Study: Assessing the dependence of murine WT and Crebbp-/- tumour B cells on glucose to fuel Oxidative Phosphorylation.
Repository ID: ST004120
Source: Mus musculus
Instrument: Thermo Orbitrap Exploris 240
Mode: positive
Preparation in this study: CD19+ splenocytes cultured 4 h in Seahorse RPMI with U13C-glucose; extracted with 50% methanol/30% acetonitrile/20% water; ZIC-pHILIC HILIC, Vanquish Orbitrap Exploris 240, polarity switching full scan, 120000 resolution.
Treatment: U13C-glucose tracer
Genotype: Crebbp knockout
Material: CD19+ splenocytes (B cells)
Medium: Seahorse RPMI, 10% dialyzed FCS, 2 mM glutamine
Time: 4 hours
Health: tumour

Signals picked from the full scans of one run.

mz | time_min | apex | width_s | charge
212.137 | 19.18 | 8.1e4 | 13 | -
223.144 | 19.18 | 7.3e4 | 27 | -
445.666 | 19.18 | 6.7e4 | 23 | -
212.033 | 19.20 | 2.0e5 | 30 | -
362.023 | 19.20 | 7.7e4 | 18 | -
175.148 | 19.20 | 7.5e4 | 21 | -
545.999 | 19.20 | 6.5e4 | 129 | -
152.047 | 19.20 | 6.1e4 | 21 | -
401.248 | 19.21 | 4.1e5 | 22 | -
482.405 | 19.21 | 2.2e5 | 13 | 1
339.621 | 19.21 | 1.9e5 | 28 | -
526.432 | 19.21 | 1.5e5 | 17 | -
616.288 | 19.21 | 1.4e5 | 18 | -
423.249 | 19.21 | 1.1e5 | 17 | -
468.390 | 19.21 | 1.1e5 | 17 | -
300.290 | 19.21 | 9.1e4 | 18 | -
275.091 | 19.21 | 9.1e4 | 112 | -
283.165 | 19.21 | 7.4e4 | 22 | -
600.468 | 19.21 | 7.0e4 | 17 | -
492.324 | 19.21 | 6.8e4 | 18 | -
284.197 | 19.21 | 6.5e4 | 20 | -
236.081 | 19.21 | 6.4e4 | 22 | -
259.169 | 19.21 | 6.4e4 | 13 | -
242.211 | 19.21 | 6.3e4 | 22 | -
279.232 | 19.21 | 6.2e4 | 22 | -
644.495 | 19.21 | 6.2e4 | 9 | -
327.008 | 19.23 | 7.5e5 | 15 | 1
365.207 | 19.23 | 6.7e5 | 23 | 1
353.207 | 19.23 | 3.8e5 | 18 | -
279.159 | 19.23 | 3.4e5 | 16 | 1
611.185 | 19.23 | 3.3e5 | 16 | -
328.202 | 19.23 | 2.8e5 | 17 | 1
371.316 | 19.23 | 2.8e5 | 19 | 1
406.222 | 19.23 | 2.5e5 | 19 | 1
331.202 | 19.23 | 2.4e5 | 16 | 1
438.379 | 19.23 | 2.3e5 | 21 | 1
331.002 | 19.23 | 2.2e5 | 16 | -
298.274 | 19.23 | 2.1e5 | 10 | -
255.232 | 19.23 | 1.9e5 | 16 | -
342.218 | 19.23 | 1.9e5 | 14 | 1
283.263 | 19.23 | 1.7e5 | 17 | -
421.174 | 19.23 | 1.6e5 | 21 | -
452.395 | 19.23 | 1.6e5 | 16 | -
570.458 | 19.23 | 1.5e5 | 11 | -
424.363 | 19.23 | 1.5e5 | 18 | -
278.212 | 19.23 | 1.4e5 | 18 | -
313.191 | 19.23 | 1.3e5 | 14 | -
496.421 | 19.23 | 1.3e5 | 9 | -
297.279 | 19.23 | 1.3e5 | 12 | -
286.238 | 19.23 | 1.2e5 | 16 | -
428.276 | 19.23 | 1.2e5 | 16 | -
280.264 | 19.23 | 1.2e5 | 15 | -
614.484 | 19.23 | 1.1e5 | 18 | -
267.232 | 19.23 | 9.8e4 | 9 | -
380.337 | 19.23 | 9.6e4 | 22 | -
388.212 | 19.23 | 9.2e4 | 15 | -
277.155 | 19.23 | 9.0e4 | 16 | -
336.311 | 19.23 | 8.9e4 | 9 | -
272.258 | 19.23 | 8.7e4 | 16 | -
210.112 | 19.23 | 8.4e4 | 22 | -
256.264 | 19.23 | 8.2e4 | 14 | -
293.222 | 19.23 | 8.2e4 | 9 | -
290.269 | 19.23 | 8.1e4 | 14 | -
556.442 | 19.23 | 7.8e4 | 20 | -
214.102 | 19.23 | 7.8e4 | 12 | -
251.201 | 19.23 | 7.4e4 | 18 | -
300.253 | 19.23 | 6.9e4 | 20 | -
161.096 | 19.23 | 6.6e4 | 19 | -
294.206 | 19.23 | 6.5e4 | 16 | -
428.205 | 19.23 | 6.4e4 | 19 | -
243.196 | 19.23 | 6.4e4 | 19 | -
197.190 | 19.23 | 6.2e4 | 9 | -
229.143 | 19.23 | 6.2e4 | 13 | -
252.049 | 19.23 | 6.1e4 | 11 | -
223.096 | 19.23 | 5.7e4 | 15 | -
336.326 | 19.24 | 3.1e5 | 16 | 1
394.353 | 19.24 | 2.8e5 | 10 | 1
316.285 | 19.24 | 2.8e5 | 15 | 1
297.160 | 19.24 | 2.5e5 | 22 | 1
332.149 | 19.24 | 2.4e5 | 15 | -
163.075 | 19.24 | 2.4e5 | 18 | -
350.327 | 19.24 | 2.3e5 | 12 | -
241.216 | 19.24 | 2.0e5 | 16 | -
256.059 | 19.24 | 1.9e5 | 31 | -
316.188 | 19.24 | 1.5e5 | 14 | -
149.023 | 19.24 | 1.5e5 | 10 | -
408.369 | 19.24 | 1.4e5 | 10 | -
296.052 | 19.24 | 1.4e5 | 28 | -
297.242 | 19.24 | 1.2e5 | 19 | -
243.207 | 19.24 | 9.8e4 | 14 | -
330.264 | 19.24 | 9.3e4 | 19 | -
304.248 | 19.24 | 9.0e4 | 16 | -
317.186 | 19.24 | 8.7e4 | 23 | -
420.332 | 19.24 | 8.6e4 | 9 | -
288.253 | 19.24 | 8.6e4 | 18 | -
286.274 | 19.24 | 8.5e4 | 9 | -
234.185 | 19.24 | 7.6e4 | 18 | -
225.185 | 19.24 | 7.0e4 | 18 | -
227.128 | 19.24 | 6.5e4 | 14 | -
282.279 | 19.24 | 6.3e4 | 17 | -
539.163 | 19.24 | 5.8e4 | 28 | -
240.171 | 19.24 | 5.8e4 | 23 | -
258.243 | 19.24 | 5.8e4 | 20 | -
399.108 | 19.24 | 5.7e4 | 19 | -
426.189 | 19.24 | 5.5e4 | 23 | -
339.289 | 19.24 | 5.4e4 | 9 | -
235.080 | 19.26 | 4.6e5 | 24 | -
370.234 | 19.26 | 2.6e5 | 21 | -
372.347 | 19.26 | 2.4e5 | 16 | 1
269.248 | 19.26 | 2.2e5 | 15 | -
275.175 | 19.26 | 2.1e5 | 9 | -
211.169 | 19.26 | 1.8e5 | 18 | -
267.174 | 19.26 | 1.7e5 | 14 | -
227.200 | 19.26 | 1.7e5 | 16 | 1
214.180 | 19.26 | 1.6e5 | 16 | -
352.321 | 19.26 | 1.6e5 | 8 | -
256.227 | 19.26 | 1.5e5 | 15 | -
149.060 | 19.26 | 1.4e5 | 17 | -
193.159 | 19.26 | 1.3e5 | 10 | -
236.201 | 19.26 | 1.3e5 | 16 | -
199.169 | 19.26 | 1.3e5 | 18 | -
314.269 | 19.26 | 1.2e5 | 16 | -
354.337 | 19.26 | 1.2e5 | 9 | -
198.128 | 19.26 | 1.2e5 | 14 | -
311.294 | 19.26 | 1.1e5 | 9 | -
388.342 | 19.26 | 1.1e5 | 17 | -
283.169 | 19.26 | 9.9e4 | 16 | -
364.342 | 19.26 | 9.6e4 | 10 | -
330.218 | 19.26 | 9.4e4 | 10 | -
249.185 | 19.26 | 9.3e4 | 12 | -
351.207 | 19.26 | 8.6e4 | 8 | -
177.055 | 19.26 | 8.1e4 | 16 | -
232.169 | 19.26 | 7.9e4 | 13 | -
237.185 | 19.26 | 7.9e4 | 9 | -
229.180 | 19.26 | 7.5e4 | 22 | -
285.243 | 19.26 | 6.9e4 | 18 | -
265.216 | 19.26 | 6.7e4 | 14 | -
281.248 | 19.26 | 6.6e4 | 21 | -
353.342 | 19.26 | 6.0e4 | 5 | -
301.180 | 19.26 | 5.9e4 | 20 | -
361.228 | 19.26 | 5.9e4 | 11 | -
402.250 | 19.26 | 5.8e4 | 21 | -
216.196 | 19.26 | 5.5e4 | 20 | -
275.258 | 19.26 | 5.4e4 | 9 | -
391.284 | 19.27 | 6.8e5 | 18 | 1
684.203 | 19.27 | 6.1e5 | 15 | 1
610.184 | 19.27 | 5.7e5 | 19 | -
425.363 | 19.27 | 3.8e5 | 16 | 1
243.149 | 19.27 | 3.3e5 | 18 | 1
419.316 | 19.27 | 3.1e5 | 18 | 1
680.481 | 19.27 | 3.0e5 | 11 | 1
280.170 | 19.27 | 2.6e5 | 12 | 1
172.133 | 19.27 | 2.5e5 | 22 | -
257.165 | 19.27 | 2.4e5 | 18 | -
208.170 | 19.27 | 2.3e5 | 19 | 1
312.326 | 19.27 | 2.3e5 | 19 | 1
315.123 | 19.27 | 2.2e5 | 16 | 1
220.133 | 19.27 | 1.9e5 | 18 | -
360.181 | 19.27 | 1.9e5 | 12 | -
612.181 | 19.27 | 1.8e5 | 19 | 1
250.178 | 19.27 | 1.6e5 | 9 | -
447.346 | 19.27 | 1.5e5 | 11 | -
284.295 | 19.27 | 1.3e5 | 11 | -
340.357 | 19.27 | 1.1e5 | 10 | -
329.154 | 19.27 | 1.1e5 | 11 | -
294.134 | 19.27 | 1.1e5 | 18 | -
286.201 | 19.27 | 1.1e5 | 22 | -
512.416 | 19.27 | 1.1e5 | 12 | -
213.185 | 19.27 | 1.1e5 | 18 | -
421.233 | 19.27 | 1.0e5 | 21 | -
306.300 | 19.27 | 1.0e5 | 15 | -
283.227 | 19.27 | 1.0e5 | 13 | -
227.212 | 19.27 | 9.9e4 | 12 | -
308.197 | 19.27 | 9.7e4 | 23 | -
200.165 | 19.27 | 9.7e4 | 18 | -
222.149 | 19.27 | 9.4e4 | 15 | -
354.206 | 19.27 | 9.3e4 | 20 | -
663.454 | 19.27 | 9.1e4 | 9 | -
230.118 | 19.27 | 9.1e4 | 9 | -
540.447 | 19.27 | 9.0e4 | 15 | -
299.258 | 19.27 | 8.4e4 | 22 | -
239.200 | 19.27 | 8.2e4 | 15 | -
253.216 | 19.27 | 8.1e4 | 22 | -
335.158 | 19.27 | 7.6e4 | 29 | -
289.274 | 19.27 | 7.3e4 | 15 | -
314.305 | 19.27 | 7.3e4 | 14 | -
311.258 | 19.27 | 7.2e4 | 20 | -
272.222 | 19.27 | 7.2e4 | 16 | -
345.181 | 19.27 | 6.5e4 | 17 | -
325.310 | 19.27 | 6.1e4 | 11 | -
333.300 | 19.27 | 6.0e4 | 13 | -
205.086 | 19.27 | 5.6e4 | 7 | -
327.207 | 19.27 | 5.5e4 | 8 | -
571.461 | 19.27 | 5.3e4 | 14 | -
178.159 | 19.29 | 3.6e5 | 17 | -
343.154 | 19.29 | 2.5e5 | 20 | 1
261.160 | 19.29 | 1.9e5 | 19 | -
220.169 | 19.29 | 1.7e5 | 17 | -
226.159 | 19.29 | 1.6e5 | 14 | -
212.143 | 19.29 | 1.6e5 | 15 | -
329.211 | 19.29 | 1.4e5 | 15 | -
467.147 | 19.29 | 1.3e5 | 23 | -
165.147 | 19.29 | 1.3e5 | 18 | -
358.163 | 19.29 | 1.1e5 | 17 | -
249.127 | 19.29 | 9.8e4 | 17 | -
311.164 | 19.29 | 9.6e4 | 10 | -
210.185 | 19.29 | 9.3e4 | 16 | -
222.185 | 19.29 | 9.1e4 | 14 | -
413.266 | 19.29 | 8.8e4 | 13 | -
285.185 | 19.29 | 8.1e4 | 17 | -
517.393 | 19.29 | 8.1e4 | 17 | -
223.169 | 19.29 | 7.9e4 | 16 | -
269.190 | 19.29 | 6.8e4 | 17 | -
271.206 | 19.29 | 6.3e4 | 11 | -
370.332 | 19.29 | 5.8e4 | 14 | -
301.216 | 19.29 | 5.3e4 | 13 | -
166.975 | 19.30 | 1.6e5 | 27 | -
647.459 | 19.30 | 7.7e4 | 13 | -
113.071 | 19.34 | 2.9e5 | 40 | -
193.095 | 19.35 | 1.2e5 | 49 | -
180.102 | 19.35 | 9.4e4 | 23 | -
758.222 | 19.37 | 2.9e5 | 18 | 1
175.133 | 19.37 | 5.9e4 | 65 | -
92.071 | 19.37 | 5.6e4 | 29 | -
311.056 | 19.38 | 6.4e4 | 10 | -
724.558 | 19.38 | 5.8e4 | 15 | -
761.220 | 19.41 | 7.6e4 | 16 | -
85.076 | 19.43 | 7.0e5 | 5 | -
103.087 | 19.43 | 4.7e5 | 6 | -
98.071 | 19.43 | 3.9e5 | 5 | -
832.241 | 19.43 | 1.7e5 | 21 | -
111.092 | 19.43 | 6.2e4 | 12 | -
232.112 | 19.45 | 5.1e5 | 11 | 1
274.274 | 19.45 | 2.4e5 | 11 | 1
833.242 | 19.48 | 1.4e5 | 22 | -
834.239 | 19.48 | 1.2e5 | 20 | 1
246.243 | 19.51 | 6.3e4 | 11 | -
85.076 | 19.61 | 5.9e5 | 6 | -
103.087 | 19.61 | 4.1e5 | 6 | -
98.071 | 19.61 | 2.8e5 | 8 | -
101.071 | 19.61 | 1.1e5 | 10 | -
369.348 | 19.61 | 9.0e4 | 17 | -
124.087 | 19.61 | 7.7e4 | 8 | -
172.072 | 19.61 | 7.4e4 | 11 | -
147.092 | 19.68 | 7.5e5 | 32 | -
242.284 | 19.68 | 6.9e4 | 58 | -
214.253 | 19.78 | 7.7e4 | 77 | -
103.087 | 19.81 | 7.3e5 | 4 | -
98.071 | 19.81 | 5.2e5 | 5 | -
101.071 | 19.81 | 1.9e5 | 5 | -
85.076 | 19.92 | 1.0e6 | 5 | -
98.071 | 19.92 | 5.3e5 | 4 | -
124.087 | 19.92 | 1.9e5 | 4 | -
103.087 | 19.94 | 3.9e5 | 6 | -
194.085 | 19.97 | 6.4e5 | 22 | -
147.092 | 20.02 | 1.0e6 | 20 | -
103.087 | 20.05 | 7.8e5 | 4 | -
98.071 | 20.05 | 6.5e5 | 5 | -
194.085 | 20.05 | 5.7e5 | 5 | -
101.071 | 20.05 | 2.5e5 | 4 | -
122.071 | 20.05 | 1.2e5 | 7 | -
172.072 | 20.05 | 1.2e5 | 9 | -
100.074 | 20.05 | 1.2e5 | 8 | -
87.055 | 20.05 | 9.9e4 | 4 | -
86.084 | 20.05 | 8.9e4 | 9 | -
86.080 | 20.05 | 8.3e4 | 9 | -
147.092 | 20.08 | 1.1e6 | 4 | -
212.099 | 20.10 | 2.3e5 | 4 | -
100.077 | 20.10 | 8.1e4 | 5 | -
124.087 | 20.11 | 3.0e5 | 5 | -
110.071 | 20.11 | 1.5e5 | 9 | -
122.071 | 20.13 | 9.7e4 | 4 | -
103.087 | 20.21 | 3.3e5 | 4 | -
98.071 | 20.21 | 3.2e5 | 4 | -
98.071 | 20.27 | 1.1e6 | 4 | -
103.087 | 20.27 | 7.1e5 | 3 | -
124.087 | 20.27 | 3.7e5 | 5 | -
101.071 | 20.27 | 2.6e5 | 5 | -
104.071 | 20.30 | 8.7e5 | 9 | -
98.071 | 20.35 | 3.5e5 | 6 | -
103.087 | 20.40 | 6.4e5 | 6 | -
122.071 | 20.40 | 1.2e5 | 24 | -
194.085 | 20.41 | 6.8e5 | 15 | -
212.089 | 20.44 | 1.2e5 | 40 | -
124.087 | 20.46 | 3.2e5 | 7 | -
98.071 | 20.51 | 7.4e5 | 7 | -
195.123 | 20.54 | 9.0e4 | 113 | -
212.089 | 20.66 | 1.1e5 | 33 | -
138.111 | 20.68 | 5.3e4 | 70 | -
194.085 | 20.69 | 7.1e5 | 7 | -
85.076 | 20.72 | 5.9e5 | 4 | -
98.071 | 20.72 | 3.9e5 | 3 | -
103.087 | 20.72 | 2.2e5 | 4 | -
137.107 | 20.77 | 5.1e5 | 99 | -
194.085 | 20.84 | 7.1e5 | 11 | -
125.082 | 20.84 | 9.2e4 | 8 | -
76.039 | 20.84 | 6.2e4 | 8 | -
98.071 | 20.85 | 5.9e5 | 4 | -
103.087 | 20.85 | 5.1e5 | 4 | -
124.087 | 20.85 | 2.6e5 | 7 | -
151.123 | 20.85 | 1.9e5 | 102 | -
101.071 | 20.85 | 1.9e5 | 9 | -
110.071 | 20.85 | 1.4e5 | 9 | -
122.071 | 20.85 | 1.2e5 | 8 | -
140.082 | 20.85 | 6.9e4 | 11 | -
215.094 | 20.85 | 6.7e4 | 42 | -
115.087 | 20.85 | 6.3e4 | 8 | -
97.076 | 20.90 | 7.0e4 | 10 | -
104.071 | 20.98 | 1.0e6 | 48 | -
103.087 | 21.02 | 4.6e5 | 3 | -
85.076 | 21.04 | 9.9e5 | 3 | -
98.071 | 21.04 | 5.4e5 | 3 | -
124.087 | 21.04 | 1.9e5 | 5 | -
101.071 | 21.04 | 1.6e5 | 5 | -
110.071 | 21.04 | 8.9e4 | 8 | -
87.055 | 21.04 | 5.9e4 | 24 | -
97.076 | 21.04 | 5.6e4 | 5 | -
219.174 | 21.05 | 1.9e5 | 26 | 1
194.085 | 21.09 | 7.3e5 | 12 | -
85.076 | 21.12 | 6.5e5 | 4 | -
98.071 | 21.12 | 3.0e5 | 4 | -
103.087 | 21.12 | 2.9e5 | 4 | -
124.087 | 21.12 | 1.3e5 | 4 | -
194.085 | 21.13 | 7.2e5 | 4 | -
298.347 | 21.16 | 7.7e4 | 27 | -
215.094 | 21.16 | 7.0e4 | 14 | -
104.071 | 21.26 | 1.1e6 | 8 | -
194.085 | 21.26 | 7.6e5 | 17 | -
85.076 | 21.28 | 5.1e5 | 4 | -
103.087 | 21.28 | 2.6e5 | 5 | -
212.090 | 21.29 | 1.5e5 | 33 | -
85.076 | 21.34 | 9.5e5 | 5 | -
103.087 | 21.34 | 5.2e5 | 5 | -
98.071 | 21.34 | 4.5e5 | 4 | -
124.087 | 21.34 | 1.7e5 | 4 | -
172.072 | 21.37 | 1.4e5 | 6 | -
98.071 | 21.54 | 6.5e5 | 4 | -
103.087 | 21.54 | 5.4e5 | 5 | -
124.087 | 21.54 | 2.1e5 | 5 | -
212.089 | 21.54 | 2.0e5 | 31 | -
212.088 | 21.54 | 1.6e5 | 57 | -
110.071 | 21.54 | 8.3e4 | 8 | -
122.071 | 21.54 | 6.9e4 | 7 | -
215.094 | 21.56 | 7.4e4 | 32 | -
98.071 | 21.70 | 3.8e5 | 6 | -
124.087 | 21.70 | 1.3e5 | 5 | -
195.123 | 21.71 | 9.1e4 | 6 | -
85.076 | 21.73 | 9.8e5 | 5 | -
103.087 | 21.73 | 5.1e5 | 5 | -
194.085 | 21.81 | 8.1e5 | 30 | -
195.123 | 21.87 | 7.5e4 | 15 | -
98.071 | 21.89 | 9.1e5 | 4 | -
124.087 | 21.89 | 3.9e5 | 6 | -
101.071 | 21.89 | 2.6e5 | 4 | -
215.094 | 21.95 | 7.9e4 | 10 | -
147.092 | 21.98 | 1.0e6 | 27 | -
194.085 | 21.98 | 8.7e5 | 6 | -
212.099 | 22.04 | 4.8e5 | 4 | -
212.089 | 22.06 | 1.7e5 | 35 | -
85.076 | 22.09 | 3.3e5 | 4 | -
103.087 | 22.09 | 2.2e5 | 4 | -
85.076 | 22.17 | 5.2e5 | 4 | -
103.087 | 22.17 | 3.6e5 | 4 | -
124.087 | 22.17 | 1.3e5 | 4 | -
172.072 | 22.28 | 6.6e4 | 8 | -
212.098 | 22.29 | 4.1e5 | 7 | -
103.087 | 22.31 | 6.4e5 | 6 | -
98.071 | 22.31 | 6.3e5 | 6 | -
101.071 | 22.31 | 1.9e5 | 6 | -
124.087 | 22.31 | 1.8e5 | 7 | -
212.089 | 22.39 | 1.7e5 | 30 | -
103.087 | 22.48 | 8.9e5 | 4 | -
98.071 | 22.48 | 5.5e5 | 4 | -
101.071 | 22.48 | 2.1e5 | 4 | -
124.087 | 22.48 | 1.6e5 | 5 | -
110.071 | 22.48 | 1.0e5 | 5 | -
195.123 | 22.48 | 8.1e4 | 30 | -
97.076 | 22.48 | 6.9e4 | 6 | -
140.082 | 22.48 | 5.7e4 | 8 | -
212.098 | 22.50 | 4.7e5 | 8 | -
194.085 | 22.51 | 8.7e5 | 31 | -
171.116 | 22.51 | 5.9e4 | 6 | -
186.124 | 22.53 | 5.2e5 | 102 | -
212.089 | 22.59 | 2.0e5 | 33 | -
194.085 | 22.64 | 8.5e5 | 7 | -
215.094 | 22.65 | 1.0e5 | 43 | -
194.085 | 22.72 | 1.0e6 | 4 | -
186.124 | 22.72 | 5.8e5 | 24 | -
194.085 | 22.79 | 8.6e5 | 6 | -
85.076 | 22.86 | 1.6e5 | 5 | -
